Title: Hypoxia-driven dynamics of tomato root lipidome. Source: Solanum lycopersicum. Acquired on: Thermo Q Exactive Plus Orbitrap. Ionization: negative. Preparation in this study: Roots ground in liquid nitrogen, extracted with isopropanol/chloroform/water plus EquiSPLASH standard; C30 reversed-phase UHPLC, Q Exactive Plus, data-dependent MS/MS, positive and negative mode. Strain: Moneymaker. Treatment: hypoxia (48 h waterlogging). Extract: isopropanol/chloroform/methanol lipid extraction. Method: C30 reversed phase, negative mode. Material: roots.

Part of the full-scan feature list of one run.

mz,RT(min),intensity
279.0721,39.54,2.1e5
115.9150,39.58,9.3e4
144.9174,39.58,7.7e4
100.9245,39.59,2.6e5
134.9205,39.59,1.3e5
113.0229,39.61,6.9e4
117.9349,39.62,5.4e5
115.9607,39.62,7.0e4
115.9153,39.63,8.8e4
115.8788,39.63,8.6e4
144.8655,39.66,7.8e4
130.9277,39.68,2.3e5
144.9162,39.68,8.2e4
114.9327,39.70,3.2e5
115.9152,39.70,8.8e4
115.9595,39.70,8.5e4
144.9790,39.70,7.4e4
113.0230,39.70,7.3e4
117.9177,39.71,3.8e5
134.9205,39.71,1.3e5
144.9160,39.80,7.8e4
148.9378,39.81,8.4e4
115.8794,39.85,8.1e4
144.8666,39.86,6.8e4
144.9164,39.86,8.8e4
118.9314,39.86,6.6e4
115.9601,39.87,8.6e4
144.9791,39.87,7.5e4
117.9177,39.88,3.7e5
144.9281,39.88,8.1e4
193.9306,39.91,7.1e4
115.9154,39.93,9.1e4
115.8791,39.95,9.2e4
133.9223,39.96,4.8e5
144.9164,39.96,9.1e4
115.8794,39.98,7.1e4
113.9248,40.01,6.2e5
115.8784,40.01,7.8e4
115.9589,40.03,9.0e4
117.9349,40.04,5.2e5
115.9152,40.04,8.7e4
113.0229,40.04,8.0e4
144.9281,40.04,7.9e4
144.9795,40.04,7.7e4
144.9164,40.07,9.0e4
115.8793,40.07,8.9e4
117.9177,40.08,4.0e5
131.9144,40.08,2.5e5
130.9277,40.09,2.4e5
115.8784,40.15,6.8e4
100.9244,40.23,2.4e5
115.9152,40.23,9.3e4
113.0228,40.23,6.8e4
144.9776,40.23,6.7e4
144.9165,40.25,8.3e4
131.9143,40.26,2.4e5
115.9152,40.26,8.8e4
115.8784,40.26,8.3e4
115.9157,40.26,7.7e4
115.9605,40.28,6.8e4
133.9223,40.29,4.7e5
117.9177,40.29,3.9e5
101.9399,40.29,1.3e5
115.8787,40.29,8.6e4
144.8654,40.29,8.0e4
115.9157,40.37,7.4e4
113.9248,40.40,5.9e5
100.9245,40.40,2.7e5
117.9349,40.42,5.4e5
117.9177,40.42,3.9e5
130.9277,40.42,2.2e5
144.9165,40.42,1.0e5
115.9150,40.42,9.4e4
101.9323,40.43,3.4e5
144.9781,40.44,7.5e4
113.0229,40.44,6.8e4
100.9244,40.46,2.8e5
148.9378,40.48,8.0e4
115.9594,40.48,7.9e4
144.9276,40.48,7.8e4
144.8664,40.49,7.7e4
100.9245,40.51,3.0e5
144.9165,40.53,8.5e4
115.8796,40.56,7.9e4
115.9606,40.56,6.7e4
130.9277,40.60,2.1e5
116.0339,40.60,6.6e4
133.9223,40.62,5.0e5
115.8784,40.62,8.0e4
134.9205,40.63,1.3e5
117.9349,40.64,5.4e5
117.9177,40.64,3.4e5
131.9143,40.64,2.2e5
115.9151,40.64,8.9e4
213.9179,40.64,8.3e4
148.9378,40.64,7.8e4
131.9143,40.68,2.3e5
117.9349,40.71,5.3e5
100.9245,40.71,2.6e5
115.9154,40.71,8.2e4
115.9153,40.77,8.4e4
144.9163,40.77,8.2e4
115.9153,40.84,8.2e4
117.9177,40.87,3.8e5
131.9143,40.87,2.5e5
100.9245,40.91,2.8e5
